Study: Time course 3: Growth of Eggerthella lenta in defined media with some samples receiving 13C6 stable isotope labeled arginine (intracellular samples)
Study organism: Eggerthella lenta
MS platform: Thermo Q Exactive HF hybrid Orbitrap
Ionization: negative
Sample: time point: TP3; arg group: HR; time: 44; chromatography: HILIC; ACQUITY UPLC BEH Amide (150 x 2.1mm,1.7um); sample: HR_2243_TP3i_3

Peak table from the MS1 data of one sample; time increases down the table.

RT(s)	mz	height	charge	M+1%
404	418.6058	6.3e4	-	-
404	419.6411	6.1e4	-	-
405	443.6786	2.0e5	-	-
405	184.8684	1.8e5	-	-
405	440.6610	1.5e5	-	-
405	299.7304	1.5e5	-	-
405	437.6879	1.4e5	-	-
405	469.7127	1.4e5	-	-
405	467.7159	9.1e4	-	-
405	445.6756	8.7e4	-	-
405	118.9270	7.8e4	-	-
405	206.8399	7.8e4	-	-
405	126.8810	6.1e4	-	-
405	120.9077	5.0e4	-	-
405	222.8425	3.3e4	-	-
405	188.9333	2.2e4	-	-
406	279.7673	1.7e5	-	-
406	277.7702	1.5e5	-	-
406	121.9046	1.4e5	-	-
406	98.0248	1.1e5	-	-
406	113.9261	1.1e5	-	-
406	164.8975	1.0e5	-	-
406	170.8707	8.4e4	-	-
406	169.8340	8.0e4	-	-
406	167.8367	6.7e4	-	-
406	219.8627	6.3e4	-	-
406	281.7645	6.3e4	-	-
406	200.8588	5.9e4	-	-
406	129.8673	5.8e4	-	-
406	172.8678	5.2e4	-	-
406	199.8508	4.9e4	-	-
406	183.8714	4.8e4	-	-
406	180.8998	4.6e4	-	-
406	63.9570	4.1e4	-	-
406	166.8946	4.0e4	-	-
406	128.8782	3.6e4	-	-
406	267.8480	2.2e5	-	-
406	98.9392	1.8e5	-	-
406	301.8632	1.3e5	-	-
406	315.8337	1.3e5	-	-
406	108.9020	1.1e5	-	-
406	225.8975	1.0e5	-	-
406	192.9002	8.0e4	-	-
406	269.8449	4.5e4	-	-
407	129.9364	2.2e5	-	-
407	187.9419	1.8e5	-	-
407	102.9320	1.7e5	-	-
407	137.8918	1.6e5	-	-
407	194.9059	1.2e5	-	-
407	177.9031	9.2e4	-	-
407	174.9262	7.2e4	-	-
407	171.9318	2.9e4	-	-
408	142.9290	2.2e5	-	-
408	371.0057	9.1e4	-	-
408	68.9958	6.8e4	-	-
408	165.0225	6.5e4	-	-
408	120.9277	3.8e4	-	-
408	105.9894	2.3e4	-	-
408	248.0333	9.0e4	-	-
408	144.0455	2.5e4	-	-
409	415.9563	3.1e4	-	-
410	147.0451	2.1e4	-	-
411	132.9235	1.8e5	-	-
411	202.9290	4.0e4	-	-
411	378.2040	3.4e4	-	-
411	128.5484	2.8e4	-	-
411	129.3727	2.7e4	-	-
411	133.9236	2.0e4	-	-
411	466.8035	8.9e4	-	-
411	130.9847	3.3e4	-	-
411	300.8784	1.6e4	-	-
411	84.9697	1.6e4	-	-
411	384.8402	1.6e4	-	-
412	716.6905	5.9e4	1	34
412	800.6523	5.7e4	1	55
412	884.6133	3.0e4	1	80
412	130.9312	2.4e4	-	-
412	843.6312	1.8e4	-	-
413	632.7288	8.8e4	1	9
413	550.7654	6.8e4	-	-
413	130.9290	2.2e4	-	-
413	758.6706	1.9e4	-	-
414	759.6706	2.9e4	1	50
414	549.7706	2.0e4	-	-
414	842.6322	1.7e4	-	-
416	548.7671	1.8e5	-	-
416	115.8986	5.0e4	-	-
416	538.7385	2.4e4	-	-
416	465.8088	1.6e4	-	-
417	89.0245	1.6e5	-	-
417	214.0488	1.2e5	1	7
417	104.0354	5.2e4	-	-
417	129.0193	3.2e4	-	-
417	299.1381	2.8e4	-	-
417	293.1761	2.4e4	-	-
417	404.1094	2.4e4	-	-
417	454.7766	2.3e4	-	-
417	490.0665	2.0e4	-	-
417	313.9741	1.9e4	-	-
417	228.0183	1.7e4	-	-
417	456.7744	1.5e4	-	-
417	360.0992	1.9e5	1	21
417	213.0100	1.3e5	-	-
417	186.0228	1.2e5	-	-
417	275.0100	8.6e4	-	-
417	321.0155	5.6e4	-	-
417	165.0225	5.4e4	-	-
417	370.8149	3.9e4	-	-
417	491.1942	3.8e4	-	-
417	372.8126	2.5e4	-	-
417	103.9203	2.3e4	-	-
417	231.0128	2.3e4	-	-
417	317.0210	2.0e4	-	-
417	128.0717	2.0e4	-	-
417	87.9254	1.9e4	-	-
417	540.7360	1.7e4	-	-
417	363.1076	1.6e4	-	-
418	286.8538	4.7e4	-	-
418	288.8511	2.5e4	-	-
419	132.0125	1.2e5	1	6
419	115.8970	7.9e4	-	-
419	115.9429	6.3e4	-	-
419	100.9144	3.0e4	-	-
419	406.7690	1.5e4	-	-
420	61.9883	1.3e5	-	-
420	215.9739	2.4e4	-	-
421	145.9498	5.0e4	-	-
421	144.9143	2.2e4	-	-
421	368.8128	1.6e4	-	-
422	442.8131	2.8e4	-	-
423	98.9392	2.2e5	-	-
423	163.8974	1.6e5	-	-
423	115.9158	5.4e4	-	-
423	280.9086	2.1e4	-	-
423	444.8126	1.5e4	-	-
424	132.8679	8.1e4	-	-
424	358.8515	4.5e4	-	-
424	162.9399	2.4e4	-	-
424	164.8976	2.1e4	-	-
424	360.8512	1.8e4	-	-
424	172.8679	1.8e4	-	-
424	196.9470	1.8e4	-	-
425	328.8104	9.3e4	1	25
425	180.8997	6.8e4	-	-
425	165.8945	6.5e4	-	-
425	194.9243	3.8e4	-	-
425	192.9001	3.1e4	-	-
425	170.8709	2.7e4	-	-
425	160.8421	2.6e4	-	-
425	162.8391	2.1e4	-	-
425	217.8801	2.0e4	-	-
425	348.8223	1.7e4	-	-
425	217.8657	1.6e4	-	-
425	102.0197	1.9e5	-	-
425	200.8900	6.3e4	-	-
425	91.0201	4.9e4	-	-
425	117.0212	2.8e4	-	-
425	272.8206	2.7e4	-	-
425	117.0432	2.4e4	-	-
425	219.8458	1.9e4	-	-
425	419.8530	1.5e4	-	-
425	221.8427	1.5e4	-	-
426	115.9443	1.7e5	-	-
426	100.9528	1.2e5	-	-
426	144.9564	8.8e4	-	-
426	115.9160	8.0e4	-	-
426	190.8612	2.3e4	-	-
426	83.9307	2.1e4	-	-
426	180.9311	1.8e4	-	-
426	85.9997	1.8e4	-	-
426	201.9578	1.7e4	-	-
427	130.0509	1.8e5	-	-
427	100.9154	1.3e5	-	-
427	94.9807	5.4e4	-	-
427	180.0666	4.6e4	-	-
427	183.9344	3.3e4	-	-
427	255.9270	2.8e4	-	-
427	186.9340	2.0e4	-	-
427	280.0137	1.8e4	-	-
427	145.9418	1.6e4	-	-
428	186.0228	2.1e5	-	-
428	232.9316	2.1e5	1	16
428	118.9242	1.9e5	-	-
428	229.9373	9.9e4	-	-
428	275.0101	8.8e4	-	-
428	406.1048	8.0e4	-	-
428	171.9470	6.5e4	-	-
428	236.9530	6.3e4	-	-
428	363.1077	6.1e4	-	-
428	214.9352	5.8e4	-	-
428	105.9894	5.6e4	-	-
428	144.9166	5.6e4	-	-
428	100.9295	5.1e4	-	-
428	248.9868	5.0e4	-	-
428	317.0209	4.9e4	-	-
428	360.0993	4.8e4	-	-
428	321.0154	4.7e4	-	-
428	188.9419	4.2e4	-	-
428	241.0049	4.1e4	-	-
428	308.9979	3.6e4	-	-
428	190.8885	3.3e4	-	-
428	122.9756	3.2e4	-	-
428	168.9811	2.5e4	-	-
428	265.9890	2.4e4	-	-
428	315.9381	2.4e4	-	-
428	274.0225	2.1e4	-	-
428	365.1030	1.9e4	-	-
428	250.9838	1.9e4	-	-
428	221.9030	1.8e4	-	-
428	281.9501	1.6e4	-	-
428	265.9558	1.6e4	-	-
428	90.9992	1.6e4	-	-
428	156.0304	1.6e4	-	-
428	233.9302	6.0e4	-	-
428	219.9501	2.7e4	-	-
428	362.8761	1.6e4	-	-
429	182.8967	2.2e4	-	-
430	100.9353	1.5e5	1	9
430	100.9373	6.1e4	-	-
430	116.9315	5.8e4	-	-
430	116.9521	5.6e4	-	-
430	118.9327	3.4e4	-	-
430	116.9439	2.6e4	-	-
430	116.9334	2.5e4	-	-
430	175.9303	2.0e4	-	-
430	91.0071	1.9e4	-	-
430	185.9475	1.8e4	-	-
430	101.9523	1.7e4	-	-
430	128.0378	1.6e4	-	-
430	85.9465	1.6e4	-	-
430	215.8769	1.2e5	-	-
430	216.8768	2.0e4	-	-
430	342.8776	1.6e4	-	-
430	84.0092	1.6e4	-	-
431	317.8306	3.0e4	-	-
431	158.9391	1.8e4	-	-
432	115.8973	1.9e5	-	-
432	100.9145	1.2e5	-	-
432	144.8906	1.1e5	1	12
432	137.8918	5.8e4	-	-
432	147.9273	2.5e4	-	-
432	261.8927	2.3e4	-	-
432	327.8595	2.1e4	-	-
432	130.9365	1.9e4	-	-
432	196.8772	1.8e4	-	-
432	263.8896	1.6e4	-	-
433	163.8974	2.1e5	-	-
433	135.8948	1.6e5	-	-
433	223.9087	1.6e5	-	-
433	259.8162	6.2e4	-	-
433	144.9169	6.0e4	-	-
433	192.9002	3.6e4	-	-
433	188.9333	3.0e4	-	-
433	197.8081	3.0e4	-	-
433	164.8976	2.4e4	-	-
433	217.8657	2.2e4	-	-
433	170.8334	2.2e4	-	-
433	189.9317	2.1e4	-	-
433	419.8530	1.7e4	-	-
433	161.9031	1.7e4	-	-
433	102.0197	2.0e5	-	-
433	328.8102	1.0e5	-	-
433	134.8653	6.9e4	-	-
433	95.9762	4.0e4	-	-
433	225.8975	2.9e4	-	-
433	236.8174	2.4e4	-	-
433	206.9060	2.3e4	-	-
433	195.8112	2.2e4	-	-
433	258.8192	2.0e4	-	-
433	207.8370	1.7e4	-	-
433	269.8453	1.5e4	-	-
434	146.9386	2.2e5	-	-
434	257.8194	1.9e5	-	-
434	255.8224	1.9e5	-	-
434	177.9032	1.9e5	-	-
434	100.9519	1.5e5	-	-
434	153.8686	1.4e5	-	-
434	265.8511	1.1e5	-	-
434	155.8657	1.0e5	-	-
434	119.9076	8.6e4	-	-
434	165.8944	7.4e4	-	-
434	267.8482	7.2e4	-	-
434	294.8312	7.0e4	-	-
434	219.8455	6.8e4	-	-
434	315.8336	6.4e4	-	-
434	96.9697	6.4e4	-	-
434	214.8799	5.6e4	-	-
434	229.8743	5.4e4	-	-
434	275.8800	5.3e4	-	-
434	325.8625	5.0e4	-	-
434	221.8425	4.4e4	-	-
434	136.9098	4.4e4	-	-
434	136.8630	4.1e4	-	-
434	194.9243	4.0e4	-	-
434	386.8419	3.4e4	-	-
434	121.9047	2.9e4	-	-
434	372.8086	2.6e4	-	-
434	138.8900	2.6e4	-	-
434	330.8088	2.1e4	-	-
434	338.8594	2.0e4	-	-
434	231.8713	1.9e4	-	-
434	154.8689	1.9e4	-	-
434	299.8666	1.7e4	-	-
434	138.9070	1.6e4	-	-
434	187.8611	1.5e4	-	-
435	115.9432	1.9e5	-	-
435	198.8646	2.7e4	-	-
435	307.8563	2.4e4	-	-
435	218.8535	1.8e4	-	-
436	171.8316	3.8e4	-	-
436	336.8592	2.2e4	-	-
437	132.8679	9.7e4	-	-
437	215.8689	2.6e4	-	-
437	277.8769	2.3e4	-	-
437	335.9123	2.0e4	-	-
437	174.8641	1.6e4	-	-
438	216.8538	1.5e5	-	-
438	100.9524	1.4e5	1	13
438	312.8364	1.4e5	1	24
438	199.8511	8.5e4	-	-
438	169.8340	7.8e4	-	-
438	167.8367	7.5e4	-	-
438	201.8592	6.0e4	-	-
438	234.8199	6.0e4	-	-
438	217.8542	4.2e4	-	-
438	224.9087	3.6e4	-	-
438	334.8922	2.2e4	-	-
438	119.9469	2.0e4	-	-
438	235.8205	1.9e4	-	-
438	310.8421	1.6e4	-	-
438	148.9391	1.5e4	-	-
438	297.8694	1.5e4	-	-
438	101.9414	1.5e4	-	-
438	161.9137	1.1e5	-	-
438	244.8488	9.4e4	1	19
438	192.9288	9.4e4	-	-
438	212.9109	3.1e4	-	-
438	148.9187	2.8e4	-	-
438	207.9188	2.7e4	-	-
438	260.9164	2.2e4	-	-
438	196.8947	2.0e4	-	-
438	214.8595	2.0e4	-	-
438	353.8964	1.7e4	-	-
439	132.9002	7.9e4	-	-
439	112.9992	4.7e4	-	-
439	289.8858	2.8e4	-	-
439	277.8286	1.8e4	-	-
439	136.8987	1.6e4	-	-
440	156.0130	5.3e4	-	-
440	102.9488	3.8e4	-	-
440	112.0235	3.0e4	-	-
440	115.5702	2.0e4	-	-
440	132.0302	1.9e4	-	-
440	61.9972	1.8e4	-	-
440	128.0093	1.7e4	-	-
440	129.9363	1.7e5	-	-
440	157.9313	9.3e4	-	-
440	192.9114	4.9e4	-	-
440	97.9314	4.1e4	-	-
440	83.9308	3.4e4	-	-
440	178.9033	3.2e4	-	-
440	155.0099	3.0e4	-	-
440	157.0166	1.9e4	-	-
441	187.9419	2.2e5	-	-
441	293.9743	1.6e5	-	-
441	232.9314	1.4e5	1	18
441	292.9665	5.4e4	-	-
441	442.0178	3.6e4	-	-
441	128.9285	2.9e4	-	-
441	248.9219	2.5e4	-	-
441	188.8877	2.2e4	-	-
441	159.9392	1.8e4	-	-
442	148.0438	1.4e5	-	-
442	230.9664	1.3e5	-	-
442	146.9274	9.4e4	-	-
442	229.9374	6.8e4	-	-
442	144.9302	6.8e4	-	-
442	171.9470	6.1e4	-	-
442	247.9692	5.6e4	-	-
442	399.0204	3.4e4	-	-
442	338.9718	3.1e4	-	-
442	91.0203	2.9e4	-	-
442	283.9455	2.9e4	-	-
442	203.9793	2.5e4	-	-
442	140.9861	2.3e4	-	-
442	361.9618	2.2e4	-	-
442	84.9387	1.9e4	-	-
442	165.0226	1.5e4	-	-
442	273.8912	1.6e5	-	-
442	160.0615	1.1e5	-	-
442	144.8904	1.1e5	1	13
442	160.9355	7.1e4	-	-
442	143.9156	6.7e4	-	-
442	202.9291	6.5e4	-	-
442	96.9696	6.4e4	-	-
442	144.9168	5.6e4	-	-
442	99.0089	5.1e4	-	-
442	295.9748	4.5e4	-	-
442	135.9025	2.3e4	-	-
442	186.9341	2.2e4	-	-
